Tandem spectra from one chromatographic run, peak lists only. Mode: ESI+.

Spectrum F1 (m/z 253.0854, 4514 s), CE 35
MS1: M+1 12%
pic 238.996 / 31 | pic 238.069 / 15 | pic 237.172 / 95 | pic 236.242 / 73 | pic 235.165 / 100 | pic 226.071 / 30
pic 225.253 / 39 | pic 217.136 / 26 | pic 211.177 / 16 | pic 207.174 / 16 | pic 197.217 / 23 | pic 182.185 / 26
pic 157.167 / 11 | pic 152.959 / 56 | pic 152.023 / 62 | pic 151.042 / 85 | pic 122.930 / 23 | pic 116.914 / 24

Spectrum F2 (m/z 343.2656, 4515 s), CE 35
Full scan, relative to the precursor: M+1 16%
pic 325.342 / 100 | pic 307.234 / 5

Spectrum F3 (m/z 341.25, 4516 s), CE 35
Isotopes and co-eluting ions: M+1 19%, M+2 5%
pic 332.286 / 6 | pic 323.285 / 100 | pic 247.238 / 5

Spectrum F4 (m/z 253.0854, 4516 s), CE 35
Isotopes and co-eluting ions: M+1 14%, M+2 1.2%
pic 222.967 / 12 | pic 217.999 / 23 | pic 217.014 / 24 | pic 211.045 / 25 | pic 198.028 / 58 | pic 196.042 / 32
pic 193.846 / 53 | pic 169.898 / 34 | pic 164.908 / 23 | pic 152.075 / 81 | pic 151.098 / 100 | pic 133.125 / 16
pic 128.859 / 30 | pic 111.064 / 15

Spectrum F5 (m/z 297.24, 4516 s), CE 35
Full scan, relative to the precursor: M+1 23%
pic 280.178 / 5 | pic 279.222 / 100 | pic 261.094 / 13 | pic 239.179 / 12 | pic 197.155 / 5 | pic 192.780 / 4

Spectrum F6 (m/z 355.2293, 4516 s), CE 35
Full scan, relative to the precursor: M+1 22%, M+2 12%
pic 337.234 / 100 | pic 313.771 / 29 | pic 225.191 / 8

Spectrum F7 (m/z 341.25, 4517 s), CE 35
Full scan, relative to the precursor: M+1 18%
pic 323.273 / 100 | pic 305.307 / 7

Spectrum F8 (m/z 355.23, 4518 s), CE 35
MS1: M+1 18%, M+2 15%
pic 337.311 / 100 | pic 313.913 / 18

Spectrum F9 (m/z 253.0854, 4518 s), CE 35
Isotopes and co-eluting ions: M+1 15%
pic 239.025 / 14 | pic 237.971 / 19 | pic 237.112 / 14 | pic 236.174 / 51 | pic 235.213 / 46 | pic 225.129 / 23
pic 223.061 / 5 | pic 208.262 / 15 | pic 199.206 / 6 | pic 196.982 / 15 | pic 183.061 / 8 | pic 152.060 / 27
pic 151.008 / 100 | pic 137.122 / 10 | pic 130.068 / 7 | pic 129.085 / 15 | pic 127.997 / 5 | pic 120.879 / 14

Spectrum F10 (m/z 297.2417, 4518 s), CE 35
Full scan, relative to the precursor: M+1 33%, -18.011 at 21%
pic 279.215 / 100 | pic 255.296 / 8 | pic 239.228 / 16 | pic 221.196 / 5

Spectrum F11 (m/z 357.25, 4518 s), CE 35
pic 339.325 / 100 | pic 321.271 / 5 | pic 217.928 / 7 | pic 201.090 / 7

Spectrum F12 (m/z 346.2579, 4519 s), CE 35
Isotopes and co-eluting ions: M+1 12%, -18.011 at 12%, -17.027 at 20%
pic 329.074 / 56 | pic 328.141 / 100 | pic 315.031 / 20 | pic 297.087 / 22 | pic 293.132 / 35 | pic 289.149 / 11
pic 283.145 / 13 | pic 275.297 / 36 | pic 257.252 / 11 | pic 253.265 / 16 | pic 241.281 / 47 | pic 223.072 / 21
pic 221.965 / 11 | pic 220.978 / 19 | pic 191.185 / 12 | pic 165.117 / 11 | pic 147.076 / 15 | pic 130.169 / 17

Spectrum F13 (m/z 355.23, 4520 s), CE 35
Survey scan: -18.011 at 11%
pic 337.202 / 100 | pic 313.897 / 15

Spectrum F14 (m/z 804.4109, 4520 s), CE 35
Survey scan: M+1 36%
pic 789.529 / 18 | pic 787.454 / 28 | pic 786.300 / 81 | pic 768.718 / 23 | pic 768.064 / 52 | pic 754.507 / 13
pic 731.260 / 6 | pic 711.920 / 5 | pic 694.711 / 5 | pic 642.099 / 15 | pic 611.636 / 6 | pic 588.243 / 52
pic 558.191 / 100 | pic 540.544 / 26 | pic 479.953 / 48 | pic 466.346 / 20 | pic 417.237 / 7 | pic 339.388 / 26

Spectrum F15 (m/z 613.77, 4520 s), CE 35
pic 597.317 / 100 | pic 595.512 / 25 | pic 576.976 / 22 | pic 565.577 / 14 | pic 553.344 / 15 | pic 491.231 / 22
pic 479.300 / 22 | pic 464.939 / 33 | pic 457.127 / 32 | pic 440.207 / 57 | pic 439.429 / 18 | pic 436.283 / 20
pic 433.357 / 15 | pic 332.974 / 15 | pic 309.161 / 21 | pic 298.775 / 27 | pic 251.094 / 36 | pic 236.146 / 30

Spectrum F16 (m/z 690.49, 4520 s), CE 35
pic 671.714 / 39 | pic 654.339 / 50 | pic 652.220 / 9 | pic 643.950 / 53 | pic 630.198 / 10 | pic 623.068 / 23
pic 600.489 / 57 | pic 599.563 / 55 | pic 582.165 / 100 | pic 573.154 / 12 | pic 567.573 / 20 | pic 492.036 / 9
pic 469.463 / 21 | pic 464.326 / 16 | pic 459.731 / 12 | pic 453.356 / 14 | pic 416.183 / 30 | pic 248.262 / 16

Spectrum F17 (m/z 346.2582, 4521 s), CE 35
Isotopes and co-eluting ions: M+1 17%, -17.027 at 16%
pic 329.295 / 48 | pic 328.362 / 92 | pic 315.081 / 28 | pic 311.194 / 49 | pic 310.325 / 37 | pic 300.031 / 11
pic 297.172 / 24 | pic 293.308 / 93 | pic 275.242 / 100 | pic 257.285 / 24 | pic 250.900 / 21 | pic 247.274 / 11
pic 246.201 / 14 | pic 241.116 / 46 | pic 235.113 / 27 | pic 233.225 / 12 | pic 215.276 / 13 | pic 195.191 / 21

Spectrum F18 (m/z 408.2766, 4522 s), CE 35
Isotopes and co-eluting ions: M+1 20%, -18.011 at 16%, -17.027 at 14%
pic 391.474 / 44 | pic 389.755 / 37 | pic 373.249 / 38 | pic 372.425 / 50 | pic 370.787 / 25 | pic 366.704 / 48
pic 357.071 / 37 | pic 355.432 / 100 | pic 344.793 / 30 | pic 344.185 / 47 | pic 341.966 / 19 | pic 323.394 / 55
pic 286.335 / 18 | pic 265.186 / 24 | pic 262.278 / 27 | pic 213.165 / 26 | pic 143.177 / 23 | pic 123.080 / 26

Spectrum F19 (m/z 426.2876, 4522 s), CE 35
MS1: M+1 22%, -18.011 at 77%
pic 408.037 / 58 | pic 396.278 / 31 | pic 390.296 / 100 | pic 377.198 / 70 | pic 366.365 / 70 | pic 345.307 / 57
pic 307.189 / 45 | pic 243.245 / 47 | pic 235.130 / 26 | pic 230.849 / 37 | pic 204.889 / 37 | pic 175.010 / 24

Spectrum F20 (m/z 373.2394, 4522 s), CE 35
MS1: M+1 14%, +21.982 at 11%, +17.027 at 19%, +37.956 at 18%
pic 357.944 / 9 | pic 356.411 / 7 | pic 355.355 / 100 | pic 342.125 / 16 | pic 341.070 / 8 | pic 337.346 / 25
pic 317.161 / 5 | pic 311.263 / 7 | pic 297.183 / 6 | pic 281.063 / 21 | pic 279.719 / 5 | pic 279.113 / 19
pic 274.023 / 7 | pic 265.034 / 6 | pic 253.213 / 7 | pic 239.246 / 5 | pic 182.984 / 5 | pic 147.089 / 5

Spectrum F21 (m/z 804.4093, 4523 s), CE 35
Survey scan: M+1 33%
pic 787.515 / 11 | pic 786.394 / 74 | pic 769.085 / 9 | pic 768.192 / 67 | pic 751.436 / 16 | pic 745.044 / 23
pic 683.388 / 4 | pic 642.528 / 14 | pic 624.228 / 23 | pic 605.595 / 8 | pic 588.398 / 24 | pic 558.354 / 100
pic 479.991 / 10 | pic 466.180 / 11 | pic 448.387 / 28 | pic 430.355 / 24 | pic 423.125 / 14 | pic 249.891 / 5

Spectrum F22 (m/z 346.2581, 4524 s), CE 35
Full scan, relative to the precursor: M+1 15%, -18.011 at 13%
pic 329.290 / 15 | pic 327.783 / 32 | pic 317.942 / 14 | pic 315.393 / 13 | pic 314.703 / 32 | pic 311.071 / 51
pic 310.131 / 43 | pic 296.964 / 20 | pic 292.719 / 20 | pic 275.126 / 100 | pic 241.123 / 36 | pic 239.116 / 14
pic 235.169 / 30 | pic 233.109 / 13 | pic 225.092 / 25 | pic 176.949 / 15 | pic 175.197 / 28 | pic 133.095 / 14

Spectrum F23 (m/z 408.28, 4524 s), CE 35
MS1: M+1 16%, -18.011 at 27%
pic 390.885 / 32 | pic 390.270 / 100 | pic 372.941 / 36 | pic 363.017 / 7 | pic 359.058 / 26 | pic 357.105 / 6
pic 343.401 / 8 | pic 338.730 / 25 | pic 337.217 / 24 | pic 332.763 / 20 | pic 323.356 / 5 | pic 319.969 / 6
pic 311.236 / 30 | pic 286.820 / 8 | pic 255.035 / 10 | pic 251.286 / 6 | pic 156.876 / 42

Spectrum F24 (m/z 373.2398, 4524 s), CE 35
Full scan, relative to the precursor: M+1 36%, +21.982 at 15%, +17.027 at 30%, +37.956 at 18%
pic 355.230 / 100 | pic 338.125 / 6 | pic 239.068 / 7 | pic 210.942 / 45 | pic 199.046 / 26 | pic 183.088 / 17
pic 175.104 / 17 | pic 158.918 / 15 | pic 113.037 / 19

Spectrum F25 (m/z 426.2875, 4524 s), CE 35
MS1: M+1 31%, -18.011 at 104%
pic 411.962 / 15 | pic 408.932 / 28 | pic 407.913 / 100 | pic 396.263 / 15 | pic 391.402 / 5 | pic 390.427 / 18
pic 377.274 / 11 | pic 373.000 / 10 | pic 340.158 / 7 | pic 339.335 / 7 | pic 312.159 / 8 | pic 294.867 / 6
pic 281.214 / 20 | pic 266.176 / 9 | pic 248.089 / 10 | pic 205.129 / 5 | pic 191.118 / 11 | pic 137.017 / 12

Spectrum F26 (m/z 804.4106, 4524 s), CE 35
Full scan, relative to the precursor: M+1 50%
pic 787.120 / 9 | pic 786.201 / 43 | pic 768.042 / 45 | pic 758.003 / 6 | pic 748.927 / 9 | pic 642.105 / 6
pic 606.487 / 5 | pic 588.220 / 30 | pic 558.265 / 100 | pic 530.111 / 5 | pic 480.335 / 12 | pic 466.239 / 11
pic 447.989 / 19

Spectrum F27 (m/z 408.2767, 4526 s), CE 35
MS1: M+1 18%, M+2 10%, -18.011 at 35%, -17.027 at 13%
pic 391.241 / 30 | pic 390.236 / 100 | pic 389.187 / 6 | pic 382.235 / 11 | pic 377.312 / 8 | pic 373.060 / 15
pic 372.260 / 6 | pic 359.730 / 7 | pic 358.861 / 9 | pic 355.217 / 18 | pic 341.299 / 38 | pic 337.197 / 7
pic 323.338 / 8 | pic 283.091 / 11 | pic 261.133 / 5 | pic 248.151 / 5

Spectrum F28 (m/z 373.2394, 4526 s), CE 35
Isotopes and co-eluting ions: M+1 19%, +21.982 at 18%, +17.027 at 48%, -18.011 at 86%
pic 355.278 / 100 | pic 337.372 / 23 | pic 327.870 / 7 | pic 327.005 / 5 | pic 285.082 / 13 | pic 284.239 / 7
pic 281.135 / 15 | pic 279.242 / 17 | pic 243.030 / 11 | pic 241.243 / 28 | pic 215.003 / 6 | pic 197.121 / 4
pic 153.101 / 23

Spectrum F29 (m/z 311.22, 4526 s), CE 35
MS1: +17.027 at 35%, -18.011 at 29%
pic 293.260 / 100 | pic 275.249 / 13 | pic 253.154 / 5

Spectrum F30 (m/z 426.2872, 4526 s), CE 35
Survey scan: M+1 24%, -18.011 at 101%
pic 408.972 / 10 | pic 408.130 / 100 | pic 397.810 / 13 | pic 382.322 / 10 | pic 377.190 / 17 | pic 367.989 / 20
pic 366.396 / 13 | pic 340.185 / 12 | pic 327.010 / 5 | pic 269.165 / 38 | pic 263.305 / 14 | pic 256.263 / 7
pic 233.172 / 10 | pic 204.243 / 6 | pic 181.036 / 6 | pic 174.171 / 9 | pic 172.994 / 15 | pic 142.105 / 13

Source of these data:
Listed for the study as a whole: food metagenome, blank sample
Acquired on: LTQ-FT (Thermo Fisher Scientific)
This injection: food: Yogurt; organism: food metagenome
Data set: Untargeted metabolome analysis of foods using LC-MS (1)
